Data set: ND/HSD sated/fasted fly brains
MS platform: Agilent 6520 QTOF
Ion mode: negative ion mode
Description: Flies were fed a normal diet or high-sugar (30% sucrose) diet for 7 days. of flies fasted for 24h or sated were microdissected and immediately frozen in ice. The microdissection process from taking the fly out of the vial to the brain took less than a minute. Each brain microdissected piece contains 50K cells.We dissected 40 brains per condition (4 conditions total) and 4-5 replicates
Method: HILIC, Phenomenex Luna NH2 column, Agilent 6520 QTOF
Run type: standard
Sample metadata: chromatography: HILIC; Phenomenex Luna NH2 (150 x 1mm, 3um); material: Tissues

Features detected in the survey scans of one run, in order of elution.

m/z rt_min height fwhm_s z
188.938 9.59 1.2e3 31 -
366.885 9.61 6.2e2 20 -
235.181 9.62 1.1e3 150 -
140.938 9.62 6.1e2 58 -
174.057 9.62 5.3e2 14 -
287.913 9.64 8.4e2 6 -
285.043 9.64 7.5e2 8 -
227.202 9.67 9.7e2 41 -
325.018 9.67 7.9e2 7 -
214.912 9.71 1.0e3 17 -
198.957 9.71 6.7e2 15 -
256.235 9.71 6.0e2 32 -
186.974 9.72 7.6e2 25 -
352.855 9.74 7.4e2 15 -
280.982 9.74 6.5e2 27 -
388.816 9.74 5.8e2 8 -
1015.977 9.76 8.1e2 6 -
261.057 9.76 7.6e2 35 -
253.018 9.76 6.9e2 44 -
366.888 9.77 9.6e2 7 -
958.964 9.77 6.4e2 22 -
230.985 9.77 5.9e2 8 -
241.215 9.77 5.7e2 12 -
212.915 9.77 5.6e2 8 -
293.890 9.77 5.5e2 18 -
325.024 9.79 6.7e2 9 -
135.971 9.81 9.5e2 56 -
195.937 9.81 6.4e2 8 -
129.091 9.82 6.2e2 26 -
388.812 9.82 6.0e2 50 -
230.919 9.84 7.9e2 8 -
235.180 9.86 8.3e2 38 -
216.917 9.86 5.3e2 17 -
294.891 9.89 8.9e2 15 -
214.913 9.91 1.0e3 15 -
268.901 9.92 7.4e2 11 -
287.914 9.92 6.8e2 8 -
272.878 9.92 5.4e2 15 -
264.156 9.94 6.6e2 7 -
285.045 9.96 7.6e2 21 -
967.987 9.96 6.5e2 10 -
174.059 9.99 7.0e2 47 -
311.899 9.99 6.0e2 27 -
158.949 9.99 5.5e2 28 -
177.039 10.01 8.6e2 6 -
253.021 10.01 7.2e2 26 -
186.974 10.02 6.6e2 10 -
198.962 10.02 6.6e2 9 -
192.068 10.02 5.4e2 11 -
195.939 10.02 5.4e2 38 -
293.890 10.07 6.9e2 28 -
261.059 10.09 8.1e2 21 -
294.888 10.09 5.8e2 14 -
129.092 10.11 7.1e2 18 -
274.881 10.11 5.8e2 15 -
150.935 10.12 9.0e2 15 -
246.897 10.12 6.1e2 20 -
199.169 10.14 9.9e2 64 -
352.851 10.14 6.2e2 10 -
354.854 10.14 5.9e2 38 -
193.056 10.16 1.0e3 7 -
173.077 10.16 6.0e2 40 -
241.216 10.16 5.9e2 12 -
270.884 10.19 1.2e3 9 -
256.236 10.19 5.5e2 9 -
958.971 10.21 6.0e2 12 -
253.022 10.24 7.4e2 12 -
294.894 10.24 6.6e2 25 -
227.200 10.26 6.4e2 49 -
274.877 10.26 5.6e2 6 -
214.914 10.27 1.1e3 46 -
209.066 10.29 7.0e2 39 -
339.034 10.29 6.3e2 29 -
216.917 10.29 5.7e2 16 -
794.006 10.31 7.2e2 28 -
1042.038 10.31 6.7e2 38 -
285.043 10.31 6.4e2 6 -
366.884 10.31 5.8e2 31 -
1015.979 10.31 5.4e2 12 -
968.000 10.34 7.5e2 37 -
242.175 10.34 6.0e2 14 -
1031.982 10.34 5.7e2 43 -
186.975 10.36 7.4e2 18 -
205.159 10.36 5.4e2 39 -
330.978 10.37 5.8e2 13 -
366.888 10.37 5.7e2 8 -
280.985 10.39 5.6e2 7 -
352.856 10.42 7.8e2 45 -
124.962 10.42 5.5e2 36 -
228.161 10.44 6.9e2 22 -
325.019 10.46 1.0e3 56 -
294.889 10.46 7.5e2 13 -
150.938 10.47 7.6e2 41 -
220.888 10.49 5.8e2 14 -
256.237 10.49 5.8e2 18 -
261.056 10.49 5.6e2 21 -
254.958 10.51 1.4e3 52 -
198.959 10.52 7.9e2 12 -
193.052 10.54 9.8e2 26 -
287.910 10.54 9.2e2 51 -
366.885 10.54 7.9e2 22 -
199.170 10.54 6.2e2 11 -
129.091 10.56 6.8e2 21 -
997.016 10.56 6.2e2 16 -
370.864 10.56 5.7e2 34 -
186.972 10.61 6.9e2 19 -
706.986 10.62 5.8e2 17 -
212.916 10.64 6.1e2 7 -
114.926 10.67 1.1e3 91 -
119.976 10.67 9.2e2 51 -
235.182 10.67 8.4e2 27 -
196.905 10.69 8.6e2 11 -
198.962 10.71 7.5e2 9 -
254.901 10.72 9.0e2 13 -
256.235 10.74 6.3e2 35 -
173.114 10.74 5.6e2 7 -
294.896 10.74 5.5e2 8 -
230.917 10.76 7.4e2 27 -
216.919 10.77 7.7e2 6 -
254.905 10.81 1.1e3 13 -
142.018 10.81 5.7e2 17 -
293.888 10.81 5.3e2 6 -
241.213 10.82 6.4e2 8 -
270.928 10.82 5.4e2 5 -
336.898 10.84 1.1e3 62 -
258.920 10.86 1.2e3 20 -
177.036 10.86 9.2e2 47 -
249.033 10.87 1.4e3 10 -
968.000 10.87 9.6e2 21 -
794.002 10.87 8.8e2 8 -
908.056 10.87 5.6e2 7 -
253.023 10.91 5.6e2 12 -
1042.039 10.94 7.6e2 9 -
199.169 10.94 7.5e2 31 -
238.899 10.94 6.3e2 11 -
261.061 10.94 5.7e2 13 -
287.913 10.96 7.6e2 14 -
285.047 10.96 6.8e2 20 -
193.054 10.97 1.0e3 38 -
195.940 10.97 5.4e2 22 -
129.092 11.01 7.0e2 20 -
177.037 11.04 8.2e2 9 -
212.909 11.04 6.4e2 10 -
176.926 11.06 1.1e3 7 -
230.917 11.06 6.9e2 11 -
235.183 11.07 7.3e2 28 -
339.033 11.07 6.5e2 26 -
214.918 11.09 1.1e3 17 -
192.953 11.09 5.7e2 26 -
352.864 11.11 6.9e2 7 -
370.872 11.11 5.8e2 5 -
174.059 11.14 7.8e2 17 -
285.044 11.17 5.6e2 24 -
208.069 11.19 1.2e3 15 -
150.938 11.19 7.8e2 24 -
235.180 11.21 8.3e2 10 -
196.899 11.21 6.6e2 11 -
150.934 11.21 6.3e2 9 -
214.920 11.22 7.0e2 8 -
366.883 11.22 6.9e2 25 -
216.919 11.22 6.8e2 14 -
158.948 11.24 6.9e2 53 -
294.895 11.24 6.8e2 12 -
314.924 11.24 6.5e2 17 -
208.071 11.26 8.1e2 19 -
253.019 11.26 7.3e2 25 -
325.021 11.27 7.3e2 12 -
244.906 11.27 5.5e2 10 -
807.992 11.31 7.1e2 22 -
227.198 11.32 7.2e2 8 -
370.869 11.32 7.2e2 10 -
258.920 11.36 1.4e3 21 -
227.202 11.37 6.5e2 62 -
212.912 11.41 6.3e2 24 -
270.928 11.41 6.2e2 16 -
1031.985 11.42 5.4e2 20 -
254.899 11.44 8.2e2 11 -
287.911 11.46 5.9e2 28 -
192.902 11.47 1.3e3 65 -
1000.926 11.47 1.3e3 50 -
268.901 11.47 5.7e2 6 -
325.016 11.49 9.0e2 25 -
354.854 11.49 6.1e2 12 -
217.002 11.51 5.4e2 24 -
235.178 11.52 1.0e3 6 -
968.004 11.52 6.6e2 34 -
983.993 11.52 6.2e2 16 -
794.006 11.52 6.1e2 21 -
706.994 11.52 5.6e2 22 -
294.892 11.54 7.0e2 28 -
216.921 11.54 5.9e2 17 -
192.954 11.56 5.6e2 39 -
270.885 11.57 1.1e3 9 -
247.044 11.59 1.4e3 22 -
339.035 11.59 6.3e2 15 -
124.962 11.59 5.5e2 15 -
257.046 11.61 5.7e2 18 -
193.053 11.62 7.2e2 23 -
198.964 11.64 1.0e3 7 -
230.918 11.64 7.3e2 10 -
235.183 11.64 7.1e2 5 -
997.024 11.64 6.3e2 10 -
691.971 11.66 1.1e3 12 -
283.263 11.67 1.2e3 70 -
186.971 11.69 6.1e2 21 -
176.928 11.72 1.2e3 36 -
150.937 11.74 8.1e2 33 -
135.971 11.77 6.2e2 10 -
220.887 11.79 6.3e2 55 -
254.906 11.86 1.1e3 31 -
1030.013 11.86 8.0e2 34 -
192.902 11.87 6.6e2 7 -
216.922 11.87 6.2e2 9 -
164.968 11.89 5.7e2 11 -
158.951 11.91 7.2e2 20 -
325.019 11.91 5.4e2 21 -
288.905 11.92 1.1e3 7 -
247.048 11.92 9.4e2 6 -
208.069 11.92 8.4e2 35 -
984.004 11.92 8.0e2 12 -
140.938 11.92 7.5e2 32 -
807.988 11.92 7.2e2 41 -
967.993 11.92 5.3e2 9 -
198.910 11.96 5.5e2 17 -
314.924 11.99 6.5e2 17 -
350.868 11.99 5.7e2 9 -
354.855 11.99 5.6e2 18 -
204.965 12.02 6.5e2 10 -
1030.013 12.04 9.1e2 14 -
276.942 12.09 9.6e2 29 -
285.097 12.09 8.5e2 7 -
230.918 12.12 1.0e3 46 -
140.940 12.12 8.9e2 21 -
288.906 12.12 8.7e2 39 -
228.931 12.14 1.3e3 52 -
193.054 12.14 7.3e2 13 -
310.887 12.16 1.0e3 14 -
270.935 12.16 6.7e2 5 -
238.901 12.19 8.6e2 19 -
156.986 12.21 9.5e2 23 -
164.964 12.24 7.8e2 16 -
246.978 12.26 1.1e3 37 -
124.963 12.26 9.4e2 34 -
158.951 12.26 9.0e2 14 -
180.946 12.26 7.6e2 9 -
162.961 12.29 6.5e2 17 -
334.894 12.29 6.4e2 23 -
193.058 12.29 5.4e2 9 -
234.923 12.31 1.0e3 17 -
336.897 12.31 7.9e2 12 -
270.930 12.31 7.7e2 10 -
137.034 12.31 6.7e2 14 -
230.923 12.32 8.4e2 6 -
310.890 12.34 1.3e3 21 -
171.138 12.34 1.2e3 43 -
246.898 12.34 1.1e3 30 -
352.864 12.36 9.1e2 30 -
222.927 12.36 6.4e2 30 -
181.006 12.36 5.7e2 14 -
152.939 12.37 7.5e2 11 -
325.019 12.37 5.3e2 11 -
193.055 12.39 7.7e2 24 -
220.888 12.39 6.8e2 42 -
204.966 12.41 8.4e2 10 -
354.855 12.42 6.3e2 17 -
254.903 12.44 1.2e3 34 -
244.905 12.44 9.7e2 60 -
246.897 12.44 9.3e2 32 -
285.096 12.44 9.1e2 28 -
140.936 12.46 9.5e2 14 -
142.020 12.46 8.4e2 62 -
238.901 12.47 7.6e2 14 -
177.984 12.47 7.3e2 12 -
983.999 12.47 6.6e2 24 -
178.980 12.47 5.7e2 7 -
204.963 12.49 8.8e2 13 -
257.046 12.49 6.9e2 26 -
192.951 12.49 5.3e2 20 -
152.935 12.51 1.2e3 13 -
247.045 12.51 9.0e2 13 -
193.052 12.52 7.0e2 16 -
354.858 12.52 5.3e2 12 -
162.961 12.54 6.6e2 17 -
217.002 12.56 9.9e2 7 -
164.966 12.56 8.4e2 12 -
214.921 12.56 7.9e2 12 -
253.017 12.56 6.1e2 13 -
140.940 12.57 7.7e2 11 -
210.917 12.59 1.2e3 40 -
285.100 12.59 9.9e2 44 -
128.034 12.61 1.3e3 18 -
230.920 12.61 1.0e3 11 -
234.918 12.61 9.8e2 10 -
233.925 12.61 9.3e2 35 -
120.037 12.61 9.2e2 11 -
115.076 12.62 7.8e2 10 -
233.047 12.62 7.6e2 6 -
129.092 12.64 5.5e2 26 -
118.962 12.66 5.4e2 8 -
198.962 12.67 1.4e3 24 -
220.940 12.67 5.3e2 8 -
228.933 12.69 1.1e3 9 -
158.951 12.69 7.6e2 10 -
233.043 12.69 6.9e2 4 -
257.046 12.69 6.7e2 6 -
254.906 12.72 1.0e3 7 -
246.980 12.72 6.1e2 11 -
220.886 12.74 6.1e2 9 -
124.960 12.74 5.9e2 9 -
352.861 12.76 8.4e2 17 -
270.881 12.76 7.4e2 6 -
968.005 12.76 6.0e2 54 -
210.915 12.77 1.2e3 18 -
247.046 12.77 9.9e2 15 -
336.902 12.77 8.3e2 36 -
193.053 12.77 7.1e2 5 -
216.922 12.81 9.2e2 17 -
140.937 12.81 8.9e2 58 -
270.931 12.81 7.5e2 18 -
192.904 12.82 1.2e3 11 -
254.904 12.84 1.0e3 23 -
174.057 12.84 6.5e2 34 -
150.937 12.84 5.6e2 24 -
124.963 12.86 6.1e2 17 -
230.914 12.86 5.8e2 7 -
137.936 12.89 5.4e2 26 -
208.072 12.91 7.6e2 26 -
214.926 12.92 9.8e2 17 -
186.973 12.92 5.5e2 21 -
152.937 12.94 8.4e2 29 -
180.941 12.94 5.6e2 15 -
216.919 12.94 5.5e2 7 -
244.906 12.96 7.2e2 10 -
283.263 12.97 9.7e2 25 -
354.851 12.97 5.7e2 5 -
140.940 12.99 9.3e2 11 -
192.954 12.99 6.6e2 36 -
984.007 12.99 5.4e2 6 -
220.889 13.02 8.1e2 7 -
253.020 13.04 6.2e2 14 -
270.935 13.06 6.9e2 9 -
238.900 13.06 6.2e2 30 -
352.859 13.07 7.2e2 9 -
176.045 13.09 1.2e3 65 -
314.925 13.11 5.4e2 14 -
121.027 13.12 6.3e2 10 -
135.972 13.12 5.7e2 13 -
193.054 13.14 5.8e2 26 -
233.923 13.16 1.1e3 23 -
230.912 13.19 6.1e2 10 -
293.891 13.19 5.9e2 20 -
186.971 13.19 5.7e2 20 -
983.992 13.21 5.5e2 16 -
270.881 13.22 1.0e3 17 -
94.981 13.24 1.3e3 148 -
336.897 13.24 1.1e3 23 -
150.940 13.27 6.8e2 15 -
177.984 13.27 5.6e2 22 -
198.961 13.29 1.0e3 8 -
174.057 13.29 7.4e2 18 -
227.200 13.29 5.7e2 27 -
310.894 13.31 1.3e3 38 -
199.168 13.31 6.3e2 13 -
247.041 13.32 9.7e2 10 -
352.860 13.34 7.7e2 11 -
706.996 13.37 5.7e2 43 -
388.812 13.39 5.8e2 7 -
1030.013 13.41 1.0e3 31 -
152.935 13.41 8.4e2 21 -
984.001 13.41 7.6e2 25 -
120.038 13.41 6.9e2 37 -
881.023 13.41 6.3e2 14 -
958.972 13.41 5.5e2 22 -
325.018 13.42 7.2e2 41 -
794.006 13.44 5.5e2 17 -
174.061 13.44 5.5e2 7 -
330.901 13.46 6.4e2 34 -
253.019 13.52 5.4e2 7 -
285.100 13.54 8.2e2 22 -
150.943 13.56 6.9e2 12 -
283.263 13.57 1.1e3 82 -
370.862 13.57 5.8e2 9 -
208.072 13.57 5.4e2 11 -
230.917 13.59 7.5e2 10 -
352.860 13.59 7.2e2 5 -
294.892 13.59 5.7e2 24 -
274.881 13.62 6.5e2 28 -
174.056 13.62 5.7e2 9 -
140.940 13.62 5.3e2 19 -
171.136 13.64 8.7e2 12 -
173.077 13.64 6.6e2 53 -
287.910 13.64 6.5e2 24 -
193.056 13.64 5.8e2 20 -
227.203 13.64 5.4e2 14 -
254.899 13.67 8.1e2 8 -
293.889 13.67 6.2e2 20 -
233.041 13.71 7.2e2 14 -
192.952 13.72 8.9e2 20 -
198.960 13.74 7.2e2 6 -
352.859 13.76 7.9e2 25 -
